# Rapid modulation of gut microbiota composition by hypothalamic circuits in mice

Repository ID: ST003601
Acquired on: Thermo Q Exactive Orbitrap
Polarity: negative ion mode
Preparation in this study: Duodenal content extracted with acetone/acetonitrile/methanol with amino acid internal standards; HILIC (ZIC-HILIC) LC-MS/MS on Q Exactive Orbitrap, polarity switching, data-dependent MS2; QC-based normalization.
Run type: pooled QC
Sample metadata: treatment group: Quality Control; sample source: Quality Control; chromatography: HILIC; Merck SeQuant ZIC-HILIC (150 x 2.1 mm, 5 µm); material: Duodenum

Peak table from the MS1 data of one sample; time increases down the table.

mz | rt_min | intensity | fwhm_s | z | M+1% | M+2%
513.3036 | 3.30 | 7.0e5 | 19 | - | - | -
128.3212 | 3.30 | 3.3e5 | 13 | - | - | -
134.8959 | 3.30 | 3.0e5 | 16 | - | - | -
79.9573 | 3.30 | 2.2e5 | 22 | - | - | -
311.1686 | 3.30 | 9.2e4 | 26 | - | - | -
191.9947 | 3.30 | 7.6e4 | 71 | - | - | -
271.9029 | 3.30 | 6.9e4 | 10 | - | - | -
325.1841 | 3.30 | 5.7e4 | 36 | - | - | -
528.2625 | 3.35 | 9.3e5 | 13 | - | - | -
320.1172 | 3.35 | 8.7e5 | 13 | - | - | -
531.2981 | 3.35 | 7.7e5 | 10 | 1 | 21 | -
494.2579 | 3.35 | 7.6e5 | 13 | 1 | 30 | -
194.0464 | 3.35 | 7.3e5 | 13 | - | - | -
527.2669 | 3.35 | 7.1e5 | 10 | - | - | -
378.1593 | 3.35 | 5.5e5 | 13 | - | - | -
245.9842 | 3.35 | 5.5e5 | 13 | - | - | -
216.9816 | 3.35 | 4.4e5 | 13 | - | - | -
154.9997 | 3.35 | 3.8e5 | 16 | - | - | -
124.5755 | 3.35 | 3.5e5 | 13 | - | - | -
296.9814 | 3.35 | 3.4e5 | 16 | - | - | -
364.1799 | 3.35 | 3.4e5 | 16 | - | - | -
334.1331 | 3.35 | 2.8e5 | 13 | - | - | -
193.0182 | 3.35 | 2.2e5 | 10 | - | - | -
554.3154 | 3.35 | 2.2e5 | 13 | - | - | -
529.2816 | 3.35 | 1.9e5 | 10 | - | - | -
155.8752 | 3.35 | 1.8e5 | 16 | - | - | -
122.9771 | 3.35 | 1.7e5 | 13 | - | - | -
80.9656 | 3.35 | 1.5e5 | 29 | - | - | -
79.9551 | 3.35 | 1.5e5 | 13 | - | - | -
318.1017 | 3.35 | 1.4e5 | 23 | - | - | -
308.1174 | 3.35 | 1.4e5 | 13 | - | - | -
404.1748 | 3.35 | 1.2e5 | 10 | - | - | -
294.1015 | 3.35 | 1.1e5 | 19 | - | - | -
136.8929 | 3.35 | 1.1e5 | 16 | - | - | -
251.0595 | 3.35 | 9.9e4 | 10 | - | - | -
139.0049 | 3.35 | 8.1e4 | 29 | - | - | -
191.0105 | 3.35 | 7.9e4 | 32 | - | - | -
157.8728 | 3.35 | 7.1e4 | 16 | - | - | -
304.2363 | 3.35 | 6.0e4 | 32 | - | - | -
360.1491 | 3.35 | 5.9e4 | 13 | - | - | -
137.0005 | 3.35 | 5.8e4 | 55 | - | - | -
174.0241 | 3.35 | 5.3e4 | 26 | - | - | -
304.0864 | 3.35 | 4.3e4 | 23 | - | - | -
375.1664 | 3.41 | 9.3e5 | 13 | - | - | -
247.0030 | 3.41 | 7.8e5 | 13 | - | - | -
339.0546 | 3.41 | 3.4e5 | 13 | - | - | -
695.4677 | 3.41 | 3.4e5 | 23 | 1 | 54 | -
133.0154 | 3.41 | 2.9e5 | 39 | - | - | -
241.0124 | 3.41 | 2.8e5 | 16 | - | - | -
159.0310 | 3.41 | 2.6e5 | 19 | - | - | -
510.2880 | 3.41 | 2.4e5 | 16 | - | - | -
120.9978 | 3.41 | 2.1e5 | 13 | - | - | -
218.9972 | 3.41 | 2.0e5 | 19 | - | - | -
723.4981 | 3.41 | 1.8e5 | 32 | 1 | 56 | -
221.0129 | 3.41 | 1.6e5 | 29 | - | - | -
262.0677 | 3.41 | 1.6e5 | 16 | - | - | -
406.1544 | 3.41 | 1.4e5 | 20 | - | - | -
135.0324 | 3.41 | 1.4e5 | 45 | - | - | -
100.0049 | 3.41 | 1.3e5 | 23 | - | - | -
690.3182 | 3.41 | 1.3e5 | 10 | - | - | -
210.0084 | 3.41 | 1.0e5 | 13 | - | - | -
445.2090 | 3.41 | 7.0e4 | 23 | - | - | -
393.1951 | 3.41 | 5.8e4 | 23 | - | - | -
89.0476 | 3.41 | 4.4e4 | 68 | - | - | -
194.1042 | 3.41 | 3.3e4 | 71 | - | - | -
68.9958 | 3.46 | 9.2e5 | 16 | - | - | -
226.9968 | 3.46 | 8.2e5 | 20 | - | - | -
467.1919 | 3.46 | 5.7e5 | 16 | 1 | 30 | -
251.0520 | 3.46 | 2.5e5 | 20 | - | - | -
196.0081 | 3.46 | 2.1e5 | 16 | - | - | -
238.0214 | 3.46 | 2.0e5 | 23 | - | - | -
132.8691 | 3.52 | 7.1e5 | 23 | - | - | -
239.0775 | 3.52 | 5.6e5 | 10 | - | - | -
144.0677 | 3.52 | 3.5e5 | 19 | - | - | -
169.0515 | 3.52 | 2.6e5 | 39 | - | - | -
116.0366 | 3.52 | 2.6e5 | 26 | - | - | -
71.0139 | 3.52 | 2.2e5 | 46 | - | - | -
229.0061 | 3.52 | 1.9e5 | 85 | - | - | -
170.0469 | 3.52 | 1.7e5 | 13 | - | - | -
645.3436 | 3.52 | 1.3e5 | 13 | - | - | -
276.9887 | 3.52 | 1.1e5 | 10 | - | - | -
220.9627 | 3.52 | 6.3e4 | 26 | - | - | -
399.1660 | 3.52 | 6.3e4 | 16 | - | - | -
101.0254 | 3.52 | 5.8e4 | 39 | - | - | -
138.0320 | 3.52 | 5.6e4 | 36 | - | - | -
122.0009 | 3.52 | 5.5e4 | 62 | - | - | -
336.1121 | 3.52 | 5.2e4 | 16 | - | - | -
120.9025 | 3.52 | 4.1e4 | 20 | - | - | -
206.0502 | 3.52 | 4.0e4 | 13 | - | - | -
137.9764 | 3.52 | 3.5e4 | 26 | - | - | -
209.0421 | 3.57 | 8.5e5 | 16 | 1 | 7 | -
164.9873 | 3.57 | 4.7e5 | 20 | - | - | -
131.0361 | 3.57 | 4.7e5 | 26 | - | - | -
308.1536 | 3.57 | 3.6e5 | 16 | - | - | -
113.0257 | 3.57 | 2.0e5 | 29 | - | - | -
700.5021 | 3.57 | 1.5e5 | 42 | - | - | -
697.4826 | 3.57 | 1.5e5 | 29 | 1 | 39 | -
263.0381 | 3.57 | 1.4e5 | 13 | - | - | -
190.0188 | 3.57 | 7.9e4 | 20 | - | - | -
203.0566 | 3.57 | 5.3e4 | 16 | - | - | -
648.3450 | 3.57 | 5.2e4 | 33 | - | - | -
246.0668 | 3.57 | 4.9e4 | 20 | - | - | -
136.0527 | 3.57 | 4.3e4 | 42 | - | - | -
257.0780 | 3.57 | 3.8e4 | 20 | - | - | -
115.0220 | 3.57 | 3.6e4 | 16 | - | - | -
850.3687 | 3.63 | 2.2e5 | 13 | 1 | 35 | 12
296.0808 | 3.63 | 1.8e5 | 16 | - | - | -
247.0629 | 3.63 | 1.5e5 | 23 | - | - | -
187.0427 | 3.63 | 1.0e5 | 23 | - | - | -
210.0261 | 3.63 | 6.7e4 | 20 | - | - | -
203.9977 | 3.63 | 6.5e4 | 16 | - | - | -
167.0028 | 3.63 | 4.9e4 | 20 | - | - | -
161.0272 | 3.63 | 4.6e4 | 20 | - | - | -
485.2228 | 3.63 | 4.0e4 | 13 | - | - | -
69.0094 | 3.63 | 3.6e4 | 39 | - | - | -
128.0189 | 3.63 | 3.3e4 | 46 | - | - | -
154.0270 | 3.63 | 3.0e4 | 36 | - | - | -
134.8662 | 3.68 | 7.5e5 | 39 | - | - | -
330.0241 | 3.68 | 2.4e5 | 20 | - | - | -
414.0646 | 3.68 | 1.7e5 | 16 | - | - | -
329.1467 | 3.68 | 6.6e4 | 13 | - | - | -
138.8613 | 3.68 | 5.3e4 | 46 | - | - | -
153.0316 | 3.68 | 4.3e4 | 46 | - | - | -
88.0045 | 3.68 | 4.0e4 | 39 | - | - | -
86.0000 | 3.74 | 9.3e5 | 33 | - | - | -
131.0472 | 3.74 | 7.5e5 | 13 | - | - | -
232.0651 | 3.74 | 6.2e5 | 16 | 1 | 11 | 5
150.0361 | 3.74 | 4.8e5 | 16 | - | - | -
265.0674 | 3.74 | 4.4e5 | 13 | - | - | -
245.9841 | 3.74 | 3.5e5 | 20 | - | - | -
699.4991 | 3.74 | 3.2e5 | 46 | - | - | -
136.8643 | 3.74 | 2.6e5 | 55 | - | - | -
280.0783 | 3.74 | 2.3e5 | 13 | - | - | -
88.0409 | 3.74 | 2.3e5 | 13 | - | - | -
268.0307 | 3.74 | 1.8e5 | 20 | - | - | -
217.0833 | 3.74 | 1.8e5 | 13 | - | - | -
192.0344 | 3.74 | 1.6e5 | 20 | - | - | -
248.0776 | 3.74 | 1.4e5 | 13 | - | - | -
61.9865 | 3.74 | 1.3e5 | 16 | - | - | -
63.9925 | 3.74 | 1.2e5 | 16 | - | - | -
302.1358 | 3.74 | 1.1e5 | 16 | - | - | -
236.0050 | 3.74 | 1.1e5 | 20 | - | - | -
61.9899 | 3.74 | 9.9e4 | 13 | - | - | -
124.9851 | 3.74 | 8.2e4 | 13 | - | - | -
107.9949 | 3.74 | 7.7e4 | 23 | - | - | -
62.9853 | 3.74 | 6.7e4 | 13 | - | - | -
701.5064 | 3.74 | 5.3e4 | 33 | - | - | -
762.4965 | 3.74 | 5.2e4 | 16 | - | - | -
128.9842 | 3.74 | 4.7e4 | 33 | - | - | -
159.8878 | 3.74 | 4.1e4 | 16 | - | - | -
146.0373 | 3.74 | 3.4e4 | 42 | - | - | -
671.4658 | 3.79 | 4.2e5 | 39 | 1 | 47 | 11
367.0931 | 3.79 | 3.7e5 | 13 | - | - | -
304.0972 | 3.79 | 3.3e5 | 16 | - | - | -
398.1303 | 3.79 | 1.5e5 | 13 | - | - | -
333.0285 | 3.79 | 1.3e5 | 23 | 1 | 32 | -
444.2096 | 3.79 | 1.1e5 | 13 | - | - | -
335.1350 | 3.79 | 1.1e5 | 23 | - | - | -
286.0413 | 3.79 | 1.1e5 | 20 | - | - | -
89.0222 | 3.79 | 1.0e5 | 94 | - | - | -
176.0032 | 3.79 | 9.5e4 | 20 | - | - | -
181.9959 | 3.79 | 9.3e4 | 13 | - | - | -
734.4620 | 3.79 | 7.1e4 | 13 | - | - | -
492.2265 | 3.79 | 6.9e4 | 26 | - | - | -
803.3965 | 3.79 | 6.0e4 | 19 | - | - | -
311.0376 | 3.79 | 5.9e4 | 13 | - | - | -
507.2054 | 3.79 | 5.1e4 | 16 | - | - | -
166.0519 | 3.79 | 4.9e4 | 39 | - | - | -
110.0260 | 3.79 | 4.4e4 | 36 | - | - | -
179.0573 | 3.79 | 2.5e4 | 20 | - | - | -
136.0163 | 3.79 | 2.5e4 | 26 | - | - | -
142.0520 | 3.84 | 3.2e5 | 13 | - | - | -
378.1593 | 3.84 | 2.5e5 | 23 | 1 | 22 | -
186.0417 | 3.84 | 8.7e4 | 16 | - | - | -
403.1607 | 3.84 | 8.2e4 | 16 | - | - | -
340.0739 | 3.84 | 6.2e4 | 16 | - | - | -
152.9969 | 3.84 | 4.9e4 | 42 | - | - | -
125.0004 | 3.84 | 4.9e4 | 36 | - | - | -
283.0820 | 3.90 | 1.1e5 | 13 | - | - | -
393.0649 | 3.90 | 1.1e5 | 19 | - | - | -
647.3437 | 3.90 | 9.8e4 | 23 | - | - | -
231.0447 | 3.90 | 6.7e4 | 13 | - | - | -
332.0810 | 3.90 | 5.5e4 | 16 | - | - | -
717.4727 | 3.90 | 5.4e4 | 23 | - | - | -
194.0501 | 3.90 | 3.6e4 | 13 | - | - | -
198.0418 | 3.90 | 3.5e4 | 29 | - | - | -
392.1756 | 3.90 | 3.4e4 | 23 | - | - | -
243.0091 | 3.90 | 2.9e4 | 19 | - | - | -
498.3054 | 3.95 | 6.7e5 | 49 | - | - | -
373.1511 | 3.95 | 5.0e4 | 13 | - | - | -
90.9927 | 3.95 | 4.7e4 | 170 | - | - | -
167.9983 | 3.95 | 2.2e4 | 33 | - | - | -
498.2515 | 4.01 | 3.6e5 | 23 | - | - | -
502.2902 | 4.01 | 1.6e5 | 36 | - | - | -
397.0966 | 4.01 | 1.5e5 | 26 | 1 | 29 | -
306.1013 | 4.01 | 1.2e5 | 23 | - | - | -
349.1505 | 4.01 | 1.1e5 | 16 | - | - | -
543.2783 | 4.01 | 6.8e4 | 16 | - | - | -
258.9914 | 4.06 | 4.5e5 | 23 | 1 | 13 | -
124.5755 | 4.06 | 2.6e5 | 45 | - | - | -
498.3388 | 4.06 | 1.9e5 | 36 | - | - | -
507.2220 | 4.06 | 1.2e5 | 16 | - | - | -
498.3495 | 4.06 | 1.1e5 | 36 | - | - | -
124.8263 | 4.06 | 7.9e4 | 29 | - | - | -
80.9654 | 4.06 | 7.8e4 | 19 | - | - | -
249.0551 | 4.06 | 7.0e4 | 13 | - | - | -
313.0863 | 4.06 | 5.4e4 | 19 | - | - | -
327.2330 | 4.06 | 4.3e4 | 55 | - | - | -
578.2296 | 4.06 | 3.7e4 | 13 | - | - | -
68.9958 | 4.11 | 8.1e5 | 13 | - | - | -
194.9975 | 4.11 | 2.2e5 | 16 | - | - | -
201.0235 | 4.11 | 1.1e5 | 16 | - | - | -
479.1487 | 4.11 | 1.0e5 | 23 | - | - | -
334.0966 | 4.11 | 8.0e4 | 32 | - | - | -
497.9876 | 4.11 | 5.7e4 | 29 | - | - | -
277.5073 | 4.11 | 5.2e4 | 49 | - | - | -
244.9855 | 4.11 | 4.6e4 | 85 | - | - | -
70.9484 | 4.11 | 2.8e4 | 32 | - | - | -
90.9858 | 4.11 | 2.8e4 | 49 | - | - | -
453.3057 | 4.11 | 2.8e4 | 39 | - | - | -
176.0572 | 4.17 | 1.2e5 | 13 | - | - | -
497.9993 | 4.17 | 3.7e4 | 26 | - | - | -
91.0166 | 4.17 | 3.1e4 | 52 | - | - | -
116.0083 | 4.17 | 3.1e4 | 32 | - | - | -
512.2838 | 4.22 | 5.9e5 | 20 | - | - | -
329.0304 | 4.22 | 1.5e5 | 23 | - | - | -
91.9908 | 4.22 | 1.4e5 | 26 | - | - | -
494.3116 | 4.22 | 9.5e4 | 23 | - | - | -
150.9926 | 4.22 | 7.3e4 | 183 | - | - | -
373.1733 | 4.22 | 6.7e4 | 20 | - | - | -
179.0358 | 4.22 | 5.7e4 | 42 | - | - | -
453.2860 | 4.22 | 3.4e4 | 45 | - | - | -
255.2327 | 4.22 | 3.1e4 | 20 | - | - | -
394.1542 | 4.28 | 1.4e5 | 20 | - | - | -
173.0574 | 4.28 | 1.0e5 | 13 | - | - | -
758.3937 | 4.28 | 6.1e4 | 13 | - | - | -
495.3159 | 4.28 | 5.3e4 | 29 | - | - | -
218.0864 | 4.28 | 4.7e4 | 32 | - | - | -
160.0416 | 4.28 | 3.2e4 | 59 | - | - | -
182.9827 | 4.33 | 3.4e5 | 62 | - | - | -
484.2736 | 4.33 | 2.5e5 | 32 | 1 | 35 | -
226.0031 | 4.33 | 1.9e5 | 13 | - | - | -
259.0931 | 4.33 | 1.7e5 | 23 | - | - | -
208.0289 | 4.33 | 7.9e4 | 13 | - | - | -
225.0078 | 4.33 | 6.7e4 | 13 | - | - | -
237.0441 | 4.33 | 4.6e4 | 32 | - | - | -
325.2385 | 4.33 | 3.5e4 | 59 | - | - | -
716.3815 | 4.39 | 1.5e5 | 13 | - | - | -
527.2674 | 4.39 | 1.0e5 | 10 | - | - | -
261.1090 | 4.39 | 4.5e4 | 16 | - | - | -
181.0187 | 4.39 | 3.6e4 | 45 | - | - | -
79.9558 | 4.39 | 3.5e4 | 29 | - | - | -
313.2385 | 4.39 | 3.0e4 | 23 | - | - | -
217.0833 | 4.44 | 4.4e5 | 23 | - | - | -
556.3322 | 4.44 | 3.9e5 | 16 | 1 | 30 | -
280.0784 | 4.44 | 8.8e4 | 19 | - | - | -
126.9303 | 4.44 | 4.3e4 | 176 | - | - | -
136.0293 | 4.49 | 9.2e5 | 10 | - | - | -
132.9930 | 4.49 | 8.4e5 | 19 | 1 | 4 | 17
218.0673 | 4.49 | 3.1e5 | 13 | - | - | -
528.2624 | 4.49 | 2.9e5 | 16 | 1 | 29 | -
510.2527 | 4.49 | 2.5e5 | 16 | 1 | 40 | -
329.1029 | 4.49 | 2.3e5 | 23 | - | - | -
769.5056 | 4.49 | 1.7e5 | 16 | 1 | 37 | -
371.1937 | 4.49 | 1.4e5 | 13 | - | - | -
251.0596 | 4.49 | 1.2e5 | 23 | - | - | -
183.0006 | 4.49 | 1.2e5 | 59 | - | - | -
135.0208 | 4.49 | 8.0e4 | 16 | - | - | -
183.0557 | 4.49 | 7.6e4 | 143 | - | - | -
140.0113 | 4.49 | 7.3e4 | 124 | - | - | -
545.2780 | 4.49 | 7.3e4 | 32 | - | - | -
186.0781 | 4.49 | 6.9e4 | 36 | - | - | -
251.0409 | 4.49 | 6.0e4 | 65 | - | - | -
377.1459 | 4.49 | 4.7e4 | 16 | - | - | -
487.2374 | 4.49 | 3.3e4 | 19 | - | - | -
526.2474 | 4.49 | 2.8e4 | 26 | - | - | -
171.0089 | 4.55 | 9.1e5 | 16 | - | - | -
773.5365 | 4.55 | 5.8e5 | 23 | 1 | 49 | -
225.0627 | 4.55 | 2.9e5 | 19 | - | - | -
173.0058 | 4.55 | 2.8e5 | 13 | - | - | -
288.1199 | 4.55 | 2.4e5 | 19 | - | - | -
241.0582 | 4.55 | 2.1e5 | 13 | - | - | -
282.0662 | 4.55 | 1.7e5 | 19 | - | - | -
401.1461 | 4.55 | 9.5e4 | 16 | - | - | -
771.5211 | 4.55 | 9.3e4 | 19 | 1 | 63 | -
439.1611 | 4.55 | 8.7e4 | 26 | - | - | -
94.0054 | 4.55 | 8.1e4 | 140 | - | - | -
324.0966 | 4.55 | 5.8e4 | 23 | - | - | -
378.1955 | 4.55 | 5.4e4 | 13 | - | - | -
203.0198 | 4.55 | 4.5e4 | 29 | - | - | -
158.0468 | 4.55 | 3.8e4 | 13 | - | - | -
745.5031 | 4.60 | 7.4e5 | 19 | 1 | 44 | -
135.0374 | 4.60 | 4.3e5 | 16 | - | - | -
775.5511 | 4.60 | 2.6e5 | 23 | 1 | 44 | -
156.0312 | 4.60 | 1.6e5 | 13 | - | - | -
226.0361 | 4.60 | 7.9e4 | 16 | - | - | -
761.5367 | 4.60 | 7.1e4 | 19 | - | - | -
385.2094 | 4.60 | 6.3e4 | 19 | - | - | -
290.0813 | 4.60 | 6.1e4 | 19 | - | - | -
503.1557 | 4.60 | 4.4e4 | 13 | - | - | -
143.0361 | 4.60 | 4.1e4 | 26 | - | - | -
173.0828 | 4.60 | 2.6e4 | 36 | - | - | -
180.9822 | 4.65 | 3.8e5 | 23 | - | - | -
241.0469 | 4.65 | 8.7e4 | 19 | - | - | -
499.2731 | 4.65 | 6.8e4 | 26 | - | - | -
543.2621 | 4.65 | 6.0e4 | 16 | - | - | -
128.0189 | 4.65 | 4.6e4 | 39 | - | - | -
68.9955 | 4.71 | 8.8e5 | 13 | - | - | -
131.0362 | 4.71 | 7.8e5 | 29 | - | - | -
119.0362 | 4.71 | 6.3e5 | 39 | 1 | 5 | -
255.0722 | 4.71 | 5.3e5 | 26 | - | - | -
239.0775 | 4.71 | 5.0e5 | 26 | 1 | 8 | -
296.0810 | 4.71 | 3.7e5 | 19 | 1 | 9 | -
103.0047 | 4.71 | 3.6e5 | 49 | - | - | -
71.0139 | 4.71 | 3.6e5 | 33 | - | - | -
113.0258 | 4.71 | 3.1e5 | 19 | - | - | -
533.1653 | 4.71 | 2.5e5 | 23 | 1 | 24 | -
263.0382 | 4.71 | 2.1e5 | 33 | - | - | -
150.0362 | 4.71 | 1.9e5 | 59 | - | - | -
276.9886 | 4.71 | 1.5e5 | 26 | - | - | -
347.1349 | 4.71 | 1.5e5 | 16 | - | - | -
188.0232 | 4.71 | 1.3e5 | 23 | - | - | -
101.0255 | 4.71 | 1.2e5 | 29 | - | - | -
132.0315 | 4.71 | 1.2e5 | 16 | - | - | -
278.9858 | 4.71 | 1.0e5 | 29 | - | - | -
138.0320 | 4.71 | 9.3e4 | 55 | - | - | -
166.0519 | 4.71 | 5.9e4 | 55 | - | - | -
240.0645 | 4.71 | 5.7e4 | 16 | - | - | -
163.0160 | 4.71 | 4.7e4 | 26 | - | - | -
263.0578 | 4.71 | 4.6e4 | 20 | - | - | -
158.9920 | 4.71 | 4.2e4 | 26 | - | - | -
387.1297 | 4.71 | 4.0e4 | 33 | - | - | -
162.0320 | 4.71 | 3.8e4 | 20 | - | - | -
695.4679 | 4.71 | 3.6e4 | 45 | - | - | -
221.0015 | 4.71 | 3.3e4 | 23 | - | - | -
162.0571 | 4.71 | 3.1e4 | 36 | - | - | -
132.8691 | 4.76 | 8.9e5 | 10 | - | - | -
83.0255 | 4.76 | 2.3e5 | 39 | - | - | -
163.0623 | 4.76 | 1.9e5 | 23 | - | - | -
182.0467 | 4.76 | 1.7e5 | 49 | - | - | -
148.0251 | 4.76 | 1.4e5 | 55 | - | - | -
124.0165 | 4.76 | 1.2e5 | 33 | - | - | -
265.0825 | 4.76 | 9.8e4 | 13 | - | - | -
204.0884 | 4.76 | 7.8e4 | 20 | - | - | -
138.0209 | 4.76 | 7.7e4 | 59 | - | - | -
187.0268 | 4.76 | 7.2e4 | 36 | - | - | -
191.9949 | 4.76 | 6.3e4 | 29 | - | - | -
140.9973 | 4.76 | 5.8e4 | 26 | - | - | -
114.9910 | 4.76 | 5.8e4 | 65 | - | - | -
396.0904 | 4.76 | 5.1e4 | 19 | - | - | -
162.8950 | 4.76 | 5.1e4 | 33 | - | - | -
422.1531 | 4.76 | 5.0e4 | 32 | - | - | -
152.9970 | 4.76 | 4.6e4 | 88 | - | - | -
116.0083 | 4.76 | 3.0e4 | 19 | - | - | -
128.9343 | 4.82 | 9.0e5 | 52 | - | - | -
291.0833 | 4.82 | 5.4e5 | 16 | 1 | 14 | -
250.0680 | 4.82 | 4.7e5 | 16 | - | - | -
169.0516 | 4.82 | 3.9e5 | 33 | 1 | 10 | -
281.0543 | 4.82 | 2.8e5 | 16 | - | - | -
245.0779 | 4.82 | 2.3e5 | 16 | - | - | -
90.9815 | 4.82 | 1.4e5 | 75 | - | - | -
130.9312 | 4.82 | 1.4e5 | 52 | - | - | -
308.0732 | 4.82 | 1.4e5 | 13 | - | - | -
236.0604 | 4.82 | 1.3e5 | 16 | - | - | -
329.0815 | 4.82 | 9.9e4 | 36 | - | - | -
133.0519 | 4.82 | 9.9e4 | 46 | - | - | -
145.0631 | 4.82 | 9.0e4 | 36 | - | - | -
139.0049 | 4.82 | 8.8e4 | 39 | - | - | -
84.0097 | 4.82 | 7.7e4 | 39 | - | - | -
159.0674 | 4.82 | 6.5e4 | 59 | - | - | -
138.8614 | 4.82 | 6.3e4 | 13 | - | - | -
112.9912 | 4.82 | 6.3e4 | 56 | - | - | -
210.0413 | 4.82 | 6.1e4 | 20 | - | - | -
182.9235 | 4.82 | 5.8e4 | 124 | - | - | -
410.1680 | 4.82 | 5.6e4 | 16 | - | - | -
483.2231 | 4.82 | 5.5e4 | 13 | - | - | -
73.9707 | 4.82 | 5.1e4 | 69 | - | - | -
232.9631 | 4.82 | 4.8e4 | 19 | - | - | -
115.9220 | 4.82 | 4.4e4 | 29 | - | - | -
191.0571 | 4.82 | 4.1e4 | 39 | - | - | -
88.0046 | 4.82 | 4.1e4 | 43 | - | - | -
175.0257 | 4.87 | 4.8e5 | 46 | 1 | 7 | -
207.0515 | 4.87 | 4.6e5 | 20 | - | - | -
259.0222 | 4.87 | 3.2e5 | 20 | - | - | -
231.9318 | 4.87 | 3.0e5 | 29 | - | - | -
136.8643 | 4.87 | 3.0e5 | 20 | - | - | -
223.0500 | 4.87 | 2.6e5 | 16 | - | - | -
350.1280 | 4.87 | 2.3e5 | 59 | 1 | 22 | -
96.0099 | 4.87 | 2.0e5 | 42 | - | - | -
142.9997 | 4.87 | 1.9e5 | 33 | - | - | -
337.0387 | 4.87 | 1.8e5 | 42 | - | - | -
167.0571 | 4.87 | 1.7e5 | 13 | - | - | -
183.0052 | 4.87 | 1.5e5 | 91 | - | - | -
332.1466 | 4.87 | 1.5e5 | 13 | - | - | -
702.3665 | 4.87 | 1.4e5 | 16 | - | - | -
211.0468 | 4.87 | 1.2e5 | 23 | - | - | -
225.0465 | 4.87 | 1.2e5 | 10 | - | - | -
243.9922 | 4.87 | 1.2e5 | 20 | - | - | -
208.9861 | 4.87 | 1.1e5 | 29 | - | - | -
186.0417 | 4.87 | 1.1e5 | 26 | - | - | -
